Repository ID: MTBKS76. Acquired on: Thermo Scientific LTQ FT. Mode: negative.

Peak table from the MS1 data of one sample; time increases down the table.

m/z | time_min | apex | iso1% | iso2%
334.940 | 4.65 | 1.9e4 | - | -
446.924 | 4.68 | 2.7e4 | 26 | 87
576.065 | 4.68 | 1.6e4 | - | -
454.928 | 4.68 | 1.3e4 | - | -
340.947 | 4.68 | 1.3e4 | - | -
562.902 | 4.71 | 2.1e4 | 42 | -
568.910 | 4.71 | 1.4e4 | 60 | 53
684.889 | 4.71 | 1.2e4 | 56 | -
540.914 | 4.71 | 1.0e4 | 54 | 69
682.892 | 4.73 | 1.3e4 | - | -
654.897 | 4.73 | 1.2e4 | - | -
683.893 | 4.73 | 1.1e4 | - | -
588.905 | 4.75 | 5.1e4 | - | -
558.912 | 4.75 | 2.6e4 | 49 | -
959.848 | 4.75 | 1.8e4 | 85 | 42
700.888 | 4.75 | 1.7e4 | - | -
729.885 | 4.77 | 9.9e4 | - | -
728.884 | 4.77 | 9.6e4 | - | -
843.867 | 4.77 | 3.1e4 | - | -
674.888 | 4.77 | 2.6e4 | 59 | 82
702.887 | 4.77 | 2.0e4 | - | -
786.876 | 4.77 | 2.0e4 | - | -
560.906 | 4.77 | 1.9e4 | 54 | -
703.887 | 4.77 | 1.6e4 | 62 | 51
817.869 | 4.77 | 1.6e4 | 72 | 45
616.403 | 4.77 | 1.3e4 | - | -
902.857 | 4.77 | 1.2e4 | 66 | 62
756.829 | 4.77 | 1.1e4 | 63 | 42
1073.831 | 4.77 | 1.0e4 | 72 | 50
614.902 | 4.79 | 1.6e5 | - | -
616.901 | 4.79 | 1.3e5 | 49 | 25
615.904 | 4.79 | 1.2e5 | - | -
730.883 | 4.79 | 1.2e5 | 59 | 35
589.906 | 4.79 | 3.2e4 | 49 | 23
787.875 | 4.79 | 1.8e4 | 71 | -
559.912 | 4.79 | 1.6e4 | 40 | -
390.936 | 4.79 | 1.3e4 | - | -
845.366 | 4.79 | 1.3e4 | - | -
957.850 | 4.79 | 1.3e4 | - | -
623.891 | 4.79 | 1.2e4 | 108 | -
272.959 | 4.82 | 4.0e5 | 24 | 27
500.921 | 4.82 | 3.2e5 | - | -
386.940 | 4.82 | 2.7e5 | 36 | 40
501.922 | 4.82 | 1.9e5 | - | -
502.919 | 4.82 | 1.8e5 | 39 | 17
586.908 | 4.82 | 7.1e4 | - | -
844.866 | 4.82 | 4.3e4 | 80 | 51
472.926 | 4.82 | 3.2e4 | 49 | 54
158.979 | 4.82 | 2.8e4 | - | -
672.893 | 4.82 | 2.1e4 | 89 | -
738.374 | 4.82 | 2.1e4 | 70 | -
842.865 | 4.82 | 2.1e4 | - | -
958.847 | 4.82 | 2.0e4 | - | -
730.384 | 4.82 | 1.8e4 | - | -
731.384 | 4.82 | 1.7e4 | - | -
701.890 | 4.82 | 1.6e4 | - | -
516.899 | 4.84 | 1.2e5 | 38 | 33
402.918 | 4.84 | 7.9e4 | 20 | 28
630.880 | 4.84 | 7.5e4 | 60 | 55
744.861 | 4.84 | 6.4e4 | - | -
288.937 | 4.84 | 5.9e4 | 18 | 12
746.861 | 4.84 | 5.4e4 | 64 | 32
745.862 | 4.84 | 5.0e4 | - | -
587.909 | 4.84 | 4.7e4 | - | -
602.885 | 4.84 | 3.8e4 | 50 | 52
860.842 | 4.84 | 3.3e4 | 69 | 45
859.843 | 4.84 | 2.6e4 | - | -
858.844 | 4.84 | 2.5e4 | - | -
680.881 | 4.84 | 2.0e4 | 79 | -
974.825 | 4.84 | 1.9e4 | 76 | 50
816.869 | 4.84 | 1.8e4 | - | -
760.840 | 4.84 | 1.7e4 | - | -
794.863 | 4.84 | 1.6e4 | 97 | -
1088.806 | 4.84 | 1.5e4 | 63 | -
737.873 | 4.84 | 1.4e4 | - | -
532.876 | 4.84 | 1.4e4 | 35 | -
815.873 | 4.84 | 1.3e4 | - | -
679.882 | 4.84 | 1.3e4 | 66 | -
787.375 | 4.84 | 1.2e4 | - | -
973.826 | 4.84 | 1.2e4 | - | -
646.857 | 4.84 | 1.2e4 | 44 | 56
762.838 | 4.84 | 1.1e4 | - | -
972.824 | 4.84 | 1.0e4 | - | -
832.845 | 4.84 | 1.0e4 | - | -
761.840 | 4.86 | 1.4e4 | - | -
692.861 | 4.86 | 1.1e4 | 41 | -
332.943 | 4.96 | 2.1e4 | - | -
462.084 | 4.96 | 1.2e4 | 26 | -
875.330 | 5.00 | 2.3e4 | 37 | 10
1145.694 | 5.04 | 2.2e4 | 74 | 25
884.785 | 5.04 | 1.6e4 | 83 | -
659.397 | 5.08 | 2.3e4 | 35 | 6
348.103 | 5.08 | 2.2e4 | 16 | -
259.079 | 5.08 | 2.2e4 | - | -
218.962 | 5.08 | 2.0e4 | - | -
803.758 | 5.08 | 1.3e4 | 79 | -
220.959 | 5.08 | 1.2e4 | - | -
690.249 | 5.13 | 7.3e4 | 26 | -
399.047 | 5.16 | 4.8e4 | - | -
338.989 | 5.20 | 3.0e4 | - | -
